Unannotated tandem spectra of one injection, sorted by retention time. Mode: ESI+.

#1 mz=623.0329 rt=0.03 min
| m/z | rel. int. |
|---|---|
| 125.991 | 9 |
| 270.000 | 6 |
| 274.936 | 6 |
| 289.944 | 7 |
| 290.924 | 6 |
| 331.950 | 12 |
| 333.950 | 6 |
| 351.961 | 12 |
| 391.981 | 7 |
| 393.971 | 23 |
| 413.980 | 16 |
| 415.972 | 11 |
| 416.956 | 6 |
| 455.987 | 20 |
| 457.984 | 7 |
| 475.992 | 20 |
| 477.989 | 47 |
| 478.982 | 6 |
| 540.007 | 100 |
| 541.008 | 17 |
| 558.017 | 30 |
| 623.033 | 80 |

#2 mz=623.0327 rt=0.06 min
| m/z | rel. int. |
|---|---|
| 245.938 | 6 |
| 269.934 | 8 |
| 285.951 | 6 |
| 289.942 | 7 |
| 291.940 | 8 |
| 311.950 | 7 |
| 331.956 | 22 |
| 333.951 | 8 |
| 351.959 | 14 |
| 353.962 | 7 |
| 373.966 | 8 |
| 393.969 | 33 |
| 413.975 | 16 |
| 415.973 | 9 |
| 455.989 | 25 |
| 457.987 | 9 |
| 475.995 | 15 |
| 477.988 | 49 |
| 540.008 | 100 |
| 541.009 | 17 |
| 558.019 | 25 |
| 623.033 | 100 |

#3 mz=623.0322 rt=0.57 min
| m/z | rel. int. |
|---|---|
| 125.992 | 10 |
| 204.973 | 7 |
| 269.935 | 7 |
| 289.942 | 8 |
| 290.927 | 6 |
| 331.952 | 11 |
| 351.958 | 10 |
| 353.956 | 6 |
| 393.972 | 16 |
| 411.983 | 6 |
| 413.978 | 12 |
| 415.974 | 13 |
| 416.962 | 6 |
| 455.985 | 12 |
| 457.988 | 7 |
| 475.994 | 21 |
| 477.991 | 32 |
| 478.992 | 9 |
| 540.008 | 100 |
| 541.010 | 13 |
| 558.019 | 26 |
| 623.032 | 86 |

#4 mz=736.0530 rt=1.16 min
| m/z | rel. int. |
|---|---|
| 115.039 | 22 |
| 227.023 | 15 |
| 461.007 | 9 |
| 478.942 | 9 |
| 482.988 | 9 |
| 493.993 | 11 |
| 512.890 | 10 |
| 513.309 | 12 |
| 533.863 | 14 |
| 538.811 | 9 |
| 559.037 | 13 |
| 599.010 | 9 |
| 602.952 | 11 |
| 606.922 | 9 |
| 622.046 | 12 |
| 644.007 | 100 |
| 644.999 | 9 |
| 645.038 | 25 |
| 645.994 | 9 |
| 646.030 | 19 |
| 647.698 | 12 |
| 713.901 | 9 |

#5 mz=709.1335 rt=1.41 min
| m/z | rel. int. |
|---|---|
| 303.110 | 10 |
| 318.050 | 13 |
| 320.060 | 10 |
| 409.232 | 9 |
| 413.979 | 14 |
| 415.967 | 10 |
| 446.913 | 14 |
| 457.089 | 8 |
| 475.737 | 8 |
| 492.744 | 9 |
| 505.654 | 10 |
| 511.145 | 8 |
| 554.872 | 11 |
| 558.859 | 9 |
| 578.885 | 9 |
| 582.022 | 13 |
| 622.028 | 100 |
| 623.037 | 46 |
| 626.450 | 10 |
| 645.006 | 14 |
| 676.912 | 10 |
| 685.984 | 9 |

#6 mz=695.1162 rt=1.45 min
| m/z | rel. int. |
|---|---|
| 227.026 | 10 |
| 334.025 | 10 |
| 353.135 | 11 |
| 393.802 | 9 |
| 460.905 | 13 |
| 475.971 | 9 |
| 477.955 | 16 |
| 494.908 | 9 |
| 499.767 | 10 |
| 500.936 | 12 |
| 512.796 | 9 |
| 526.808 | 9 |
| 532.977 | 10 |
| 540.012 | 11 |
| 543.927 | 9 |
| 562.912 | 14 |
| 585.210 | 12 |
| 605.229 | 9 |
| 621.396 | 9 |
| 622.027 | 100 |
| 623.035 | 13 |
| 626.316 | 15 |

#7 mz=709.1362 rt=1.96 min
| m/z | rel. int. |
|---|---|
| 153.056 | 11 |
| 284.106 | 9 |
| 294.216 | 9 |
| 320.964 | 9 |
| 321.245 | 6 |
| 337.007 | 13 |
| 355.193 | 13 |
| 494.802 | 17 |
| 496.050 | 9 |
| 509.075 | 6 |
| 554.034 | 9 |
| 572.984 | 9 |
| 579.889 | 10 |
| 615.227 | 8 |
| 615.922 | 7 |
| 620.732 | 7 |
| 621.891 | 10 |
| 622.024 | 100 |
| 623.034 | 16 |
| 623.081 | 8 |
| 705.967 | 6 |
| 707.130 | 7 |

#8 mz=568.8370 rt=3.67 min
| m/z | rel. int. |
|---|---|
| 114.032 | 10 |
| 131.004 | 12 |
| 136.080 | 11 |
| 209.092 | 11 |
| 214.121 | 11 |
| 226.123 | 11 |
| 229.158 | 11 |
| 230.113 | 100 |
| 230.143 | 19 |
| 231.120 | 16 |
| 234.126 | 11 |
| 258.157 | 11 |
| 269.101 | 11 |
| 311.185 | 10 |
| 329.225 | 12 |
| 353.195 | 10 |
| 389.224 | 12 |
| 453.272 | 11 |
| 468.247 | 11 |
| 509.241 | 11 |
| 527.192 | 11 |
| 567.314 | 12 |

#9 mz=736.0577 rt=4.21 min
| m/z | rel. int. |
|---|---|
| 93.074 | 13 |
| 115.039 | 13 |
| 175.074 | 13 |
| 225.093 | 13 |
| 242.153 | 12 |
| 258.103 | 11 |
| 272.152 | 11 |
| 283.155 | 12 |
| 284.198 | 10 |
| 299.112 | 10 |
| 329.221 | 12 |
| 346.961 | 12 |
| 378.893 | 14 |
| 412.262 | 10 |
| 439.301 | 11 |
| 552.808 | 12 |
| 563.289 | 11 |
| 588.210 | 12 |
| 631.256 | 12 |
| 637.888 | 12 |
| 644.011 | 100 |
| 645.011 | 29 |

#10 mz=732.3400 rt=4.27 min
| m/z | rel. int. |
|---|---|
| 86.098 | 16 |
| 115.036 | 30 |
| 189.089 | 13 |
| 219.085 | 12 |
| 224.110 | 16 |
| 234.196 | 12 |
| 246.154 | 13 |
| 272.159 | 12 |
| 290.162 | 12 |
| 324.127 | 12 |
| 346.145 | 18 |
| 375.206 | 13 |
| 376.972 | 15 |
| 387.261 | 14 |
| 423.047 | 17 |
| 536.875 | 12 |
| 596.978 | 13 |
| 609.295 | 16 |
| 639.991 | 12 |
| 642.886 | 13 |
| 644.009 | 100 |
| 714.342 | 17 |

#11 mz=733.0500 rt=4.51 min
| m/z | rel. int. |
|---|---|
| 83.022 | 11 |
| 115.038 | 15 |
| 199.930 | 13 |
| 201.127 | 12 |
| 225.036 | 16 |
| 246.921 | 12 |
| 320.042 | 12 |
| 327.028 | 14 |
| 358.983 | 11 |
| 402.731 | 13 |
| 410.959 | 14 |
| 459.791 | 11 |
| 470.919 | 13 |
| 484.973 | 11 |
| 536.253 | 15 |
| 622.050 | 11 |
| 628.372 | 18 |
| 633.245 | 12 |
| 641.883 | 12 |
| 644.013 | 100 |
| 721.778 | 12 |
| 731.090 | 12 |

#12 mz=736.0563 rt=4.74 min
| m/z | rel. int. |
|---|---|
| 115.040 | 19 |
| 120.081 | 12 |
| 131.085 | 12 |
| 140.083 | 11 |
| 200.144 | 15 |
| 215.131 | 12 |
| 226.915 | 14 |
| 323.851 | 11 |
| 324.159 | 15 |
| 376.983 | 13 |
| 398.899 | 13 |
| 467.358 | 12 |
| 517.072 | 13 |
| 531.316 | 13 |
| 544.335 | 14 |
| 551.977 | 11 |
| 558.821 | 11 |
| 566.961 | 13 |
| 586.779 | 11 |
| 644.010 | 100 |
| 644.999 | 12 |
| 655.334 | 13 |

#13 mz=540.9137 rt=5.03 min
| m/z | rel. int. |
|---|---|
| 121.027 | 14 |
| 153.002 | 54 |
| 200.956 | 17 |
| 202.953 | 38 |
| 209.063 | 12 |
| 210.068 | 35 |
| 211.072 | 17 |
| 274.071 | 11 |
| 352.947 | 65 |
| 353.948 | 18 |
| 354.946 | 78 |
| 355.945 | 20 |
| 379.033 | 94 |
| 380.036 | 27 |
| 381.032 | 100 |
| 381.080 | 21 |
| 382.038 | 33 |
| 416.754 | 11 |
| 442.958 | 11 |
| 444.928 | 17 |
| 538.913 | 18 |
| 540.914 | 37 |

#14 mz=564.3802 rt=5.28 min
| m/z | rel. int. |
|---|---|
| 98.975 | 49 |
| 140.081 | 42 |
| 181.135 | 33 |
| 188.966 | 28 |
| 198.119 | 38 |
| 224.905 | 43 |
| 243.014 | 36 |
| 246.956 | 34 |
| 279.185 | 26 |
| 286.897 | 37 |
| 289.130 | 26 |
| 334.846 | 25 |
| 365.038 | 35 |
| 372.040 | 31 |
| 372.919 | 29 |
| 413.219 | 29 |
| 418.899 | 28 |
| 427.096 | 26 |
| 431.024 | 28 |
| 485.980 | 38 |
| 511.370 | 26 |
| 564.375 | 100 |

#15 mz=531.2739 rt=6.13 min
| m/z | rel. int. |
|---|---|
| 119.089 | 37 |
| 123.119 | 17 |
| 143.094 | 17 |
| 153.187 | 22 |
| 196.062 | 11 |
| 201.003 | 11 |
| 202.112 | 20 |
| 259.100 | 10 |
| 287.888 | 12 |
| 333.016 | 13 |
| 386.960 | 14 |
| 403.997 | 10 |
| 426.206 | 12 |
| 437.192 | 100 |
| 437.250 | 19 |
| 438.201 | 41 |
| 438.281 | 11 |
| 439.193 | 15 |
| 439.251 | 11 |
| 461.195 | 10 |
| 488.332 | 13 |
| 494.997 | 10 |

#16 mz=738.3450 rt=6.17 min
| m/z | rel. int. |
|---|---|
| 87.032 | 4 |
| 155.028 | 9 |
| 166.073 | 5 |
| 168.070 | 5 |
| 184.068 | 4 |
| 211.092 | 4 |
| 247.087 | 5 |
| 251.976 | 4 |
| 347.750 | 5 |
| 360.023 | 4 |
| 437.191 | 100 |
| 438.197 | 32 |
| 440.201 | 5 |
| 440.535 | 4 |
| 441.291 | 4 |
| 448.144 | 5 |
| 499.034 | 4 |
| 563.539 | 5 |
| 568.851 | 5 |
| 627.958 | 5 |
| 644.006 | 7 |
| 668.271 | 5 |

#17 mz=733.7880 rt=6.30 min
| m/z | rel. int. |
|---|---|
| 125.003 | 16 |
| 129.106 | 16 |
| 131.947 | 14 |
| 142.949 | 12 |
| 144.083 | 17 |
| 151.007 | 15 |
| 184.074 | 11 |
| 314.282 | 11 |
| 318.256 | 13 |
| 500.945 | 12 |
| 573.955 | 12 |
| 589.508 | 12 |
| 591.532 | 21 |
| 592.539 | 21 |
| 594.543 | 15 |
| 597.693 | 14 |
| 620.093 | 12 |
| 639.714 | 14 |
| 644.016 | 100 |
| 645.002 | 28 |
| 673.008 | 12 |
| 731.004 | 16 |

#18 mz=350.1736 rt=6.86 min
| m/z | rel. int. |
|---|---|
| 80.961 | 10 |
| 81.068 | 11 |
| 95.083 | 9 |
| 107.083 | 9 |
| 110.095 | 10 |
| 115.041 | 8 |
| 120.910 | 8 |
| 123.115 | 10 |
| 124.114 | 26 |
| 125.118 | 13 |
| 136.052 | 100 |
| 137.067 | 10 |
| 137.135 | 11 |
| 138.049 | 17 |
| 149.018 | 10 |
| 205.127 | 11 |
| 230.134 | 9 |
| 239.150 | 11 |
| 255.151 | 10 |
| 278.024 | 10 |
| 316.853 | 10 |
| 333.023 | 9 |

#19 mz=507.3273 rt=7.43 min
| m/z | rel. int. |
|---|---|
| 81.069 | 11 |
| 97.101 | 14 |
| 124.107 | 16 |
| 136.056 | 13 |
| 137.065 | 11 |
| 138.060 | 14 |
| 167.002 | 10 |
| 171.062 | 13 |
| 202.072 | 16 |
| 213.031 | 13 |
| 217.209 | 10 |
| 232.993 | 14 |
| 239.248 | 10 |
| 245.089 | 13 |
| 258.861 | 11 |
| 331.190 | 12 |
| 333.081 | 10 |
| 361.961 | 12 |
| 391.235 | 13 |
| 403.402 | 10 |
| 505.284 | 11 |
| 507.331 | 100 |

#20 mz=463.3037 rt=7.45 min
| m/z | rel. int. |
|---|---|
| 111.035 | 7 |
| 112.110 | 13 |
| 224.056 | 13 |
| 230.991 | 11 |
| 239.187 | 11 |
| 256.245 | 10 |
| 256.955 | 11 |
| 265.277 | 13 |
| 291.017 | 7 |
| 325.363 | 12 |
| 337.161 | 7 |
| 348.953 | 8 |
| 361.965 | 10 |
| 367.027 | 10 |
| 375.943 | 11 |
| 377.181 | 8 |
| 377.208 | 11 |
| 407.176 | 5 |
| 408.139 | 8 |
| 415.177 | 10 |
| 461.298 | 14 |
| 463.302 | 100 |

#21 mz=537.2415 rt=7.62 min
| m/z | rel. int. |
|---|---|
| 99.086 | 11 |
| 110.074 | 11 |
| 136.057 | 12 |
| 159.028 | 10 |
| 190.066 | 10 |
| 192.121 | 11 |
| 199.021 | 49 |
| 201.028 | 11 |
| 228.169 | 11 |
| 230.282 | 10 |
| 233.755 | 10 |
| 321.130 | 100 |
| 322.134 | 30 |
| 323.113 | 15 |
| 347.150 | 11 |
| 368.132 | 30 |
| 369.127 | 10 |
| 390.362 | 12 |
| 401.827 | 10 |
| 443.248 | 26 |
| 491.249 | 11 |
| 537.235 | 11 |

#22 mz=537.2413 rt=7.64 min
| m/z | rel. int. |
|---|---|
| 93.072 | 18 |
| 95.090 | 13 |
| 97.025 | 12 |
| 104.113 | 12 |
| 123.120 | 19 |
| 124.119 | 13 |
| 124.997 | 12 |
| 142.935 | 12 |
| 184.077 | 24 |
| 198.833 | 13 |
| 199.021 | 100 |
| 244.118 | 11 |
| 245.098 | 13 |
| 256.273 | 12 |
| 283.265 | 13 |
| 321.131 | 71 |
| 322.143 | 24 |
| 368.132 | 40 |
| 443.239 | 26 |
| 446.224 | 14 |
| 490.235 | 20 |
| 521.085 | 13 |

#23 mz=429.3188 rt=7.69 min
| m/z | rel. int. |
|---|---|
| 98.981 | 16 |
| 120.005 | 16 |
| 144.083 | 13 |
| 184.133 | 22 |
| 189.105 | 11 |
| 204.106 | 11 |
| 231.118 | 14 |
| 244.053 | 11 |
| 288.182 | 15 |
| 302.252 | 15 |
| 311.290 | 26 |
| 313.057 | 11 |
| 316.832 | 11 |
| 319.015 | 16 |
| 321.199 | 12 |
| 324.220 | 15 |
| 324.338 | 18 |
| 351.132 | 11 |
| 371.171 | 18 |
| 373.230 | 13 |
| 381.253 | 11 |
| 429.318 | 100 |

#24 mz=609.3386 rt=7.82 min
| m/z | rel. int. |
|---|---|
| 95.090 | 5 |
| 96.919 | 4 |
| 124.019 | 6 |
| 133.114 | 7 |
| 155.107 | 5 |
| 155.181 | 5 |
| 184.070 | 5 |
| 203.139 | 5 |
| 211.095 | 4 |
| 213.011 | 5 |
| 263.170 | 5 |
| 263.241 | 5 |
| 324.209 | 4 |
| 350.272 | 4 |
| 375.958 | 5 |
| 391.325 | 4 |
| 441.291 | 5 |
| 453.776 | 5 |
| 467.376 | 10 |
| 511.491 | 6 |
| 559.437 | 5 |
| 609.339 | 100 |

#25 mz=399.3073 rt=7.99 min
| m/z | rel. int. |
|---|---|
| 80.949 | 9 |
| 86.096 | 10 |
| 105.068 | 13 |
| 113.974 | 6 |
| 118.962 | 6 |
| 130.061 | 9 |
| 139.001 | 10 |
| 147.994 | 9 |
| 184.077 | 11 |
| 219.065 | 16 |
| 242.175 | 9 |
| 264.100 | 14 |
| 265.274 | 8 |
| 283.262 | 7 |
| 308.093 | 9 |
| 311.947 | 12 |
| 350.090 | 8 |
| 355.193 | 10 |
| 374.244 | 7 |
| 393.960 | 14 |
| 397.237 | 11 |
| 399.308 | 100 |

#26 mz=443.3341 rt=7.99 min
| m/z | rel. int. |
|---|---|
| 86.093 | 6 |
| 128.076 | 9 |
| 145.104 | 9 |
| 147.033 | 7 |
| 159.026 | 8 |
| 179.006 | 9 |
| 210.220 | 11 |
| 215.125 | 10 |
| 236.147 | 7 |
| 261.133 | 6 |
| 283.259 | 8 |
| 297.276 | 10 |
| 308.302 | 11 |
| 325.180 | 8 |
| 343.129 | 6 |
| 363.024 | 8 |
| 372.102 | 7 |
| 374.329 | 6 |
| 386.366 | 6 |
| 441.220 | 7 |
| 441.408 | 7 |
| 443.333 | 100 |

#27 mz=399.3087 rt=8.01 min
| m/z | rel. int. |
|---|---|
| 67.051 | 11 |
| 82.063 | 12 |
| 95.086 | 10 |
| 126.005 | 9 |
| 131.083 | 10 |
| 131.970 | 7 |
| 133.061 | 7 |
| 147.088 | 11 |
| 184.071 | 7 |
| 187.126 | 7 |
| 233.153 | 9 |
| 241.995 | 7 |
| 264.016 | 7 |
| 268.964 | 9 |
| 293.194 | 9 |
| 300.927 | 7 |
| 325.337 | 10 |
| 356.873 | 8 |
| 365.311 | 7 |
| 369.862 | 7 |
| 397.253 | 9 |
| 399.308 | 100 |

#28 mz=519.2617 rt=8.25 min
| m/z | rel. int. |
|---|---|
| 94.037 | 5 |
| 124.085 | 7 |
| 129.140 | 8 |
| 136.050 | 8 |
| 143.087 | 4 |
| 307.108 | 7 |
| 333.317 | 5 |
| 350.976 | 5 |
| 363.165 | 4 |
| 363.297 | 6 |
| 371.156 | 6 |
| 375.057 | 5 |
| 435.220 | 6 |
| 439.210 | 6 |
| 473.308 | 6 |
| 480.475 | 5 |
| 495.262 | 5 |
| 513.467 | 7 |
| 516.354 | 5 |
| 516.385 | 8 |
| 517.742 | 5 |
| 519.260 | 100 |

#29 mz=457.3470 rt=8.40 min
| m/z | rel. int. |
|---|---|
| 127.047 | 8 |
| 130.063 | 13 |
| 132.084 | 6 |
| 168.080 | 12 |
| 175.103 | 10 |
| 219.097 | 11 |
| 256.267 | 9 |
| 259.100 | 9 |
| 261.133 | 10 |
| 278.276 | 7 |
| 331.219 | 7 |
| 336.165 | 6 |
| 341.228 | 6 |
| 347.187 | 10 |
| 378.324 | 8 |
| 382.356 | 13 |
| 383.336 | 8 |
| 438.323 | 10 |
| 439.347 | 8 |
| 439.997 | 7 |
| 457.347 | 100 |

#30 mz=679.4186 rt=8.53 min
| m/z | rel. int. |
|---|---|
| 82.065 | 7 |
| 95.083 | 9 |
| 184.075 | 13 |
| 185.075 | 10 |
| 204.086 | 7 |
| 204.112 | 7 |
| 220.090 | 8 |
| 264.271 | 8 |
| 285.243 | 7 |
| 295.927 | 7 |
| 313.279 | 8 |
| 323.188 | 8 |
| 343.210 | 8 |
| 353.262 | 7 |
| 391.278 | 7 |
| 412.981 | 7 |
| 415.173 | 8 |
| 537.553 | 8 |
| 676.504 | 7 |
| 677.400 | 15 |
| 677.523 | 8 |
| 679.418 | 100 |

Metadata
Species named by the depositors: Homo sapiens
Mass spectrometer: maXis
Preparation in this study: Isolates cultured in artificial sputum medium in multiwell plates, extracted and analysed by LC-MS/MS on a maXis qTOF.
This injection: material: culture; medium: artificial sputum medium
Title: CF Strains ASM Media
Keywords: Cystic Fibrosis, isolates, pathogen
